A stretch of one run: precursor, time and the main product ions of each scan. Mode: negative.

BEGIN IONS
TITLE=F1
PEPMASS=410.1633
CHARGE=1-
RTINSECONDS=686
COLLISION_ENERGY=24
61.9870 13
83.0488 19
98.9914 8
301.3703 11
325.1846 100
326.1887 19
END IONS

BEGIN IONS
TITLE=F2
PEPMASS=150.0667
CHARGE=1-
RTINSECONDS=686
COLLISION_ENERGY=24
61.9870 43
63.9910 51
65.0131 78
65.9970 86
80.0493 34
92.0241 100
92.0742 79
101.0441 31
110.9634 31
118.8985 30
129.0967 30
136.0158 35
150.0662 82
END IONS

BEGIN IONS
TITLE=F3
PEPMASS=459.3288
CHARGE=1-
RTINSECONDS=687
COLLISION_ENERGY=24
51.0376 5
59.9372 1
61.0858 1
92.0763 5
131.1480 2
382.6954 2
459.3284 100
END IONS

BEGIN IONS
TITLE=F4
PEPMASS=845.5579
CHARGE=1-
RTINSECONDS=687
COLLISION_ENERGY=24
61.9870 24
83.0237 37
92.0713 19
92.0764 31
241.0132 16
281.2489 24
283.2640 18
295.2292 26
305.2498 50
377.2452 31
584.4603 17
845.5630 100
END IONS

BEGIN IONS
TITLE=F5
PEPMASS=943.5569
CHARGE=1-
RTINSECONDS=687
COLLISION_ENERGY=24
92.0732 32
159.8713 11
188.7949 11
241.0120 20
281.2485 15
611.5028 13
621.1636 18
861.5475 100
862.5460 44
END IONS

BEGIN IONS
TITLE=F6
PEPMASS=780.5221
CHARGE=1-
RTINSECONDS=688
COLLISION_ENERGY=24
61.9870 100
100.0118 8
223.0488 11
255.2342 17
256.2357 12
283.2657 13
311.2962 18
312.2989 16
317.2131 15
338.8834 11
350.3145 10
382.3240 11
528.9435 12
778.5552 13
END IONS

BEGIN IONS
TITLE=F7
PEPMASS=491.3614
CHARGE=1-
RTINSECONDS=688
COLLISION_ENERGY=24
52.6955 51
55.8373 49
75.8811 47
85.2511 61
91.2473 61
92.0751 100
408.9072 80
END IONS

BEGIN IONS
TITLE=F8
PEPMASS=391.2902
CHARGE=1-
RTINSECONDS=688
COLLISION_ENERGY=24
59.0125 100
END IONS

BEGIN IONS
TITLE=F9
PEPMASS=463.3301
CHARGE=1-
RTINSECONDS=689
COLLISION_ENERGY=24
59.0125 100
61.9871 34
65.8913 4
92.0716 9
92.0770 10
309.7059 4
312.1740 5
461.3350 9
END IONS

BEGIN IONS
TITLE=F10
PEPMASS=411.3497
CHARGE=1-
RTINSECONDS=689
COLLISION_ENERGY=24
61.9869 23
69.0333 52
83.0490 22
92.0755 14
113.0233 100
120.9761 10
133.9325 13
165.8926 11
325.1853 76
403.3362 15
END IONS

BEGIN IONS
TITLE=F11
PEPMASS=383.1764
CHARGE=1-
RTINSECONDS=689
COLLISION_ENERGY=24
53.8951 9
59.0126 100
61.9870 21
130.9391 13
153.8326 10
199.1501 11
297.1537 49
323.1546 39
325.1852 22
325.6923 12
END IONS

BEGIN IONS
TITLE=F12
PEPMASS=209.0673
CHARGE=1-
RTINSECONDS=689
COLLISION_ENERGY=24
59.0124 27
61.9871 33
76.9687 54
88.8709 21
91.9812 25
107.9250 24
119.9615 36
164.8953 29
174.8610 23
191.0564 28
204.1382 19
207.0122 29
209.0662 100
END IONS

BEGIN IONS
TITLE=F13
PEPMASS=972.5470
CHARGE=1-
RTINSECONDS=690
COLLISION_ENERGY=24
92.0723 10
92.0771 10
92.1248 7
132.1612 7
198.1461 8
223.0018 12
241.0132 16
263.2957 8
283.2661 18
305.2499 25
410.6977 8
419.2606 12
440.4620 9
463.4065 10
581.3094 15
887.5667 100
888.5694 54
END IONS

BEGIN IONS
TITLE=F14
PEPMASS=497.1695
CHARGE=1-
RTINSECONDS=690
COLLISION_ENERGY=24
61.9871 22
73.1053 10
92.0725 27
171.9834 23
261.9446 12
280.9716 11
340.8747 13
404.8475 15
497.1686 100
END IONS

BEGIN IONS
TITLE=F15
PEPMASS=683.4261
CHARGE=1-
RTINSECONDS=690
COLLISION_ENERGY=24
52.9364 9
55.0689 9
83.0239 15
115.9199 17
158.9751 20
173.8274 12
212.9610 13
250.2823 12
267.2619 12
308.1358 11
430.0414 12
473.7344 12
505.3231 100
506.3240 47
END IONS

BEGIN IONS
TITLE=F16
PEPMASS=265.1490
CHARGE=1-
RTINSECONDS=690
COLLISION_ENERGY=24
57.9259 7
61.9870 19
92.0764 13
96.9589 15
223.9144 8
265.1484 100
END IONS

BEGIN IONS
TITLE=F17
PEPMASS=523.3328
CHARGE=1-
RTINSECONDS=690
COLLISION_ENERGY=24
61.9870 69
72.9167 14
92.0733 32
130.8851 16
180.0520 15
257.0555 16
366.8195 18
386.8893 18
391.2358 100
392.2391 38
472.2344 17
END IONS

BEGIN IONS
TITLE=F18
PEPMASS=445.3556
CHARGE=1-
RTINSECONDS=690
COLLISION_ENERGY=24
54.0186 16
61.9872 33
186.1859 21
325.1851 37
432.1967 22
445.3579 100
END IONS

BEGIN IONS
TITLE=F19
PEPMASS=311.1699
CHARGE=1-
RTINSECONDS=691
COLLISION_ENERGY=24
183.0128 2
311.1696 100
END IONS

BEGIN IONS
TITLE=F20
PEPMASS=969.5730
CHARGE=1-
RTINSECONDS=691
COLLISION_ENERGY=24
72.0103 10
80.8951 10
92.0738 13
135.0038 10
147.0709 10
241.0125 35
283.2644 16
305.2473 15
340.3097 10
419.2577 15
887.5711 100
888.5660 55
END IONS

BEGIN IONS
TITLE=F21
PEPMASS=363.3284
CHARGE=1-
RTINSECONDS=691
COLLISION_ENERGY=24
53.9108 8
61.9868 14
63.0522 9
92.0758 17
104.0950 8
111.0894 9
138.1819 11
149.1631 9
201.1239 9
217.8405 9
278.2315 10
363.3275 100
END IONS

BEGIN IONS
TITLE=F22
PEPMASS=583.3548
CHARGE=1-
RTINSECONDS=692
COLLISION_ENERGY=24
58.9246 12
92.0750 23
391.2348 100
392.2380 34
466.3534 14
523.3322 30
END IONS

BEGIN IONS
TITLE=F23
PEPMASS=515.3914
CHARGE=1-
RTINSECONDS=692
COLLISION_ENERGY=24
61.9869 34
71.8894 15
92.0751 43
118.1105 16
178.9937 16
383.1209 57
515.3914 100
END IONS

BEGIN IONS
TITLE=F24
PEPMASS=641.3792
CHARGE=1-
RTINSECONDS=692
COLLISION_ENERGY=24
57.9360 33
61.9870 52
153.9762 32
271.2905 37
463.2166 41
463.2765 100
505.3289 79
595.3721 48
END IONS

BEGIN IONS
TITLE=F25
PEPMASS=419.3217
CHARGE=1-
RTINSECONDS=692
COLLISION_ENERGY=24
59.0124 100
61.9869 52
97.0884 45
123.9806 46
172.0016 52
231.0708 46
269.2017 54
311.7416 46
323.7592 51
341.8801 51
417.2122 92
END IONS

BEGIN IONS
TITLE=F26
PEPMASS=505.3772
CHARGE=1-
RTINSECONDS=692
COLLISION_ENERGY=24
59.0125 100
92.0750 5
445.3536 9
446.3558 3
459.3279 15
460.3308 8
END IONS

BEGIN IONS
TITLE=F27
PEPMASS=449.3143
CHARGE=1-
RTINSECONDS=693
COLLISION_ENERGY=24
61.9869 99
74.0348 45
92.0742 100
97.8949 51
110.1382 50
375.8763 61
406.1367 60
END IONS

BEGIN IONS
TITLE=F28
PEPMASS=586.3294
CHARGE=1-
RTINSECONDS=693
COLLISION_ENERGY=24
61.9871 100
92.0765 4
255.2351 5
END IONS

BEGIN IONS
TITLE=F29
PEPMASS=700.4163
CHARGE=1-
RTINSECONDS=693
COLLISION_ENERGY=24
61.9871 100
92.0734 7
102.1008 4
430.7296 4
END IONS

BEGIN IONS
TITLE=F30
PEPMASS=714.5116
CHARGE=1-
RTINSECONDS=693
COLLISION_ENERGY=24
50.0808 35
60.0607 33
62.9937 46
62.9971 33
79.9694 36
92.0745 100
123.8304 40
209.9061 40
295.2288 96
338.7241 49
467.7487 44
476.7125 44
END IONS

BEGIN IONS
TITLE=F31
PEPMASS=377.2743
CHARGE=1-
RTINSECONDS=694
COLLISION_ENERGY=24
61.9870 57
75.0397 38
92.0713 52
92.0768 100
212.2592 37
302.0548 41
END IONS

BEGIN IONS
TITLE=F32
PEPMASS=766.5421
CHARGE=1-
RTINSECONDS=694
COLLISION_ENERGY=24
61.0605 7
61.9871 9
63.0239 6
92.0742 17
159.1297 9
211.1347 8
243.1973 10
345.2439 27
347.2597 100
348.2646 18
402.7045 8
436.2862 12
533.5171 9
692.5273 9
766.5364 22
END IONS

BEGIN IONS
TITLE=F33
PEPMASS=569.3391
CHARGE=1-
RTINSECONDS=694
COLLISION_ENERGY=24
59.8968 10
61.9869 11
72.1021 10
112.9685 11
121.0285 23
138.8596 10
163.9932 11
391.2348 100
392.2365 28
502.8386 14
523.3320 33
END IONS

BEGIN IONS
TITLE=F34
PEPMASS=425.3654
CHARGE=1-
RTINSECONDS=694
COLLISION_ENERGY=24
61.9869 30
65.8865 7
92.0755 16
97.9601 8
111.0805 100
112.0838 12
325.1854 12
339.2004 58
340.2060 14
356.0109 10
425.3650 49
END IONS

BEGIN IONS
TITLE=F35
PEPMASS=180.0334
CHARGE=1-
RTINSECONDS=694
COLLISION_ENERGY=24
57.9742 10
59.0126 100
61.9868 29
79.9562 63
83.0236 15
91.9198 12
92.0735 34
94.9252 11
112.9844 10
116.0704 54
180.0335 88
END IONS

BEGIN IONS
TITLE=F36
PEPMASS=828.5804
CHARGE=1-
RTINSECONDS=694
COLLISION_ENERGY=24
61.9868 37
78.0963 37
164.9173 43
180.0141 45
301.0826 56
311.2964 84
319.2293 100
431.1252 47
632.8218 56
END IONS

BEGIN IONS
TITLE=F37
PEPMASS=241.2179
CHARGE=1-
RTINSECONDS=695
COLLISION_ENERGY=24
57.9743 4
59.0124 9
61.9871 20
92.0761 6
241.2179 100
END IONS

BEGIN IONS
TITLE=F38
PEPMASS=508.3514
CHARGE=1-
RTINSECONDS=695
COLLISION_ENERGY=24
59.0125 68
60.0158 4
61.0166 4
61.9870 100
92.0746 10
298.7457 5
END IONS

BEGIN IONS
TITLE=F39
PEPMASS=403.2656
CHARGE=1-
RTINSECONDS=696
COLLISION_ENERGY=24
55.8914 13
61.9869 54
197.1455 17
243.0474 17
269.0336 36
403.2650 100
END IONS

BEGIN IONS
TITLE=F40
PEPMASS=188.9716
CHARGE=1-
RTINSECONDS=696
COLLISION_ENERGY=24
59.0122 19
61.9871 68
61.9896 9
92.9517 15
107.1211 13
121.0282 53
125.0964 27
143.8676 63
159.0154 18
160.9761 100
187.1347 16
188.9718 26
END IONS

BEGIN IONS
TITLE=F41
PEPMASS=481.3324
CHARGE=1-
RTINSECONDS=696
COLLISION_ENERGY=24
54.9795 44
61.9869 100
92.0742 66
454.8216 64
END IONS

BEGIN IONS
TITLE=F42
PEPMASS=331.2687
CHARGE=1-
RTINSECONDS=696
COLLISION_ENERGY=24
59.8892 17
92.0717 37
92.0772 39
92.1030 19
132.9341 19
197.2164 21
331.2691 100
END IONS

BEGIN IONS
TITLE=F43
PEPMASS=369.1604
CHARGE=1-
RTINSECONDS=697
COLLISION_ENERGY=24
61.9869 61
80.0496 18
92.0748 55
118.9784 19
269.9101 24
311.1694 100
END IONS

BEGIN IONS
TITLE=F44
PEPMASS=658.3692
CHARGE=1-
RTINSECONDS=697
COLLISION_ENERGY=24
55.0286 4
61.9870 100
69.0833 4
94.8944 4
164.8455 6
209.7700 5
397.2708 5
420.7316 6
END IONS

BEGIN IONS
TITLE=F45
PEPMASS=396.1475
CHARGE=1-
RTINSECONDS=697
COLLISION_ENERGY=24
61.9871 44
83.0489 12
92.0746 7
145.1358 6
186.7739 7
212.1036 8
297.2634 8
311.1696 100
312.1722 20
339.2007 15
END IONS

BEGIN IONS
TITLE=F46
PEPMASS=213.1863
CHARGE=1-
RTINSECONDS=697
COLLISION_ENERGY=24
50.0384 5
59.0126 12
61.9869 31
92.0755 12
138.8735 7
167.8721 12
168.9888 15
179.8579 7
180.0337 15
180.8586 14
197.9926 11
211.1700 9
213.1857 100
END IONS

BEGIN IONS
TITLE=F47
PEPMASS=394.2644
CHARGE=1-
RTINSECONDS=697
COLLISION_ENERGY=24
53.9679 5
59.0125 100
60.0158 10
61.9129 5
61.9871 39
96.8856 5
305.8340 7
311.1693 34
312.1728 9
325.1854 47
331.9801 7
END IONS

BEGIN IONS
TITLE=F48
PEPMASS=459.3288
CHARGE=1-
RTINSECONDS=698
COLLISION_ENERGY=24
51.0353 2
51.0375 5
92.0744 5
202.0054 2
212.7538 2
459.3282 100
END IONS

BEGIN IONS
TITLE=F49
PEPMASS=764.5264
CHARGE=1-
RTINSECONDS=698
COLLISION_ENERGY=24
54.9011 20
61.9870 100
68.0682 24
92.0742 60
101.0230 71
221.8603 30
237.9446 23
317.2141 38
319.2300 65
343.2285 40
345.2434 97
436.2845 78
437.2859 35
564.9618 25
627.5244 52
762.5120 46
764.5186 68
END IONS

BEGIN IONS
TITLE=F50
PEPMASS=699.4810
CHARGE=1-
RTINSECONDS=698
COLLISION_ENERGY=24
61.9870 100
92.0724 10
92.0774 9
229.1254 5
283.2632 8
341.1265 7
505.3210 8
506.3162 9
507.4309 6
531.5894 6
699.4811 93
END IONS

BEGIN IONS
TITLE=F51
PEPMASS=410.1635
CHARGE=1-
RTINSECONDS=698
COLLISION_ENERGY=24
61.9871 18
79.0054 9
92.0742 28
113.0229 10
226.7767 11
325.1846 100
326.1885 27
END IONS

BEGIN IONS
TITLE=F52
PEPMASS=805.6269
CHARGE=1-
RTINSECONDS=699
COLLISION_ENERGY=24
92.0764 47
241.2941 24
281.2496 71
282.2538 28
627.5205 100
628.5296 48
759.6181 41
END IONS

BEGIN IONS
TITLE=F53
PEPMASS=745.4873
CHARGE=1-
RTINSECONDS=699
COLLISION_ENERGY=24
60.0894 9
92.0744 48
136.1305 11
155.0599 11
168.0432 15
241.8831 14
285.0497 13
422.1024 15
699.4796 100
700.4831 40
END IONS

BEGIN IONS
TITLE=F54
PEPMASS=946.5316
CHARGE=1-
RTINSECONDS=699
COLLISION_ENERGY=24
78.0642 23
92.0751 37
395.3514 29
887.5578 100
888.5648 47
END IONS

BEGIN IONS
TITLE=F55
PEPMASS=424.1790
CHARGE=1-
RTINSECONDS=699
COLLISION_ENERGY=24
61.9869 45
83.0489 20
88.0871 11
89.1170 13
111.0804 12
240.8216 13
339.2008 100
340.2049 21
424.1791 19
END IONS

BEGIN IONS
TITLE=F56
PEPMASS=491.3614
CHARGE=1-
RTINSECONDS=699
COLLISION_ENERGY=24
51.5492 51
57.6580 61
61.9869 69
75.7178 58
81.1397 73
84.1324 75
92.8308 69
137.8550 77
172.0986 100
END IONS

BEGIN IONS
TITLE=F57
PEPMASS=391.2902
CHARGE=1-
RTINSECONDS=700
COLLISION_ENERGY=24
59.0125 100
END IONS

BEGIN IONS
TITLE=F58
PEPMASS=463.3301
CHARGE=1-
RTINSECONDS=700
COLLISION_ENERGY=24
59.0125 100
61.9869 27
81.9029 3
92.0732 9
119.9293 5
203.9833 4
311.1677 4
443.8372 4
461.3339 9
END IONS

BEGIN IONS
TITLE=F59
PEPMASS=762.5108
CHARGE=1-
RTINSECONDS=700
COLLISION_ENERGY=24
59.0172 7
61.9870 100
73.8977 7
92.0745 19
101.0231 29
130.1466 9
134.8932 8
255.2358 8
281.2254 11
281.2514 11
301.2187 12
302.2233 13
343.2291 30
436.2867 51
459.9901 9
510.8853 8
562.0876 11
627.5226 18
700.4802 10
END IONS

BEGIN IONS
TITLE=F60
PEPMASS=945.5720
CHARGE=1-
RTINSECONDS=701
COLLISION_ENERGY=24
92.0729 17
95.9548 7
154.9974 6
241.0115 29
281.2484 16
283.2642 18
305.2492 8
419.2571 15
426.7473 7
475.9351 7
581.3083 10
861.5541 12
863.5688 100
864.5692 48
887.5599 16
888.5637 9
END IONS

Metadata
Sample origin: Homo sapiens
MS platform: Thermo Q Exactive Orbitrap
Preparation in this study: Cells extracted with cold methanol (2e6 cells/mL), 30 min at -20C, clarified by centrifugation. Reversed-phase UPLC HSS T3, Q Exactive Orbitrap, top10 DDA, positive and negative modes; LipidSearch.
Study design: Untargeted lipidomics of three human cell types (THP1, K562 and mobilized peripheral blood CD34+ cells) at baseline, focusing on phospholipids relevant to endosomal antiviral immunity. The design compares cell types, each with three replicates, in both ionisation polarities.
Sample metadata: material: cultured cells; strain: THP1; genotype: IFITM3 overexpression; chromatography: Reversed phase; ACQUITY UPLC HSS T3 (150 x 2.1mm,1.8um)
Dataset: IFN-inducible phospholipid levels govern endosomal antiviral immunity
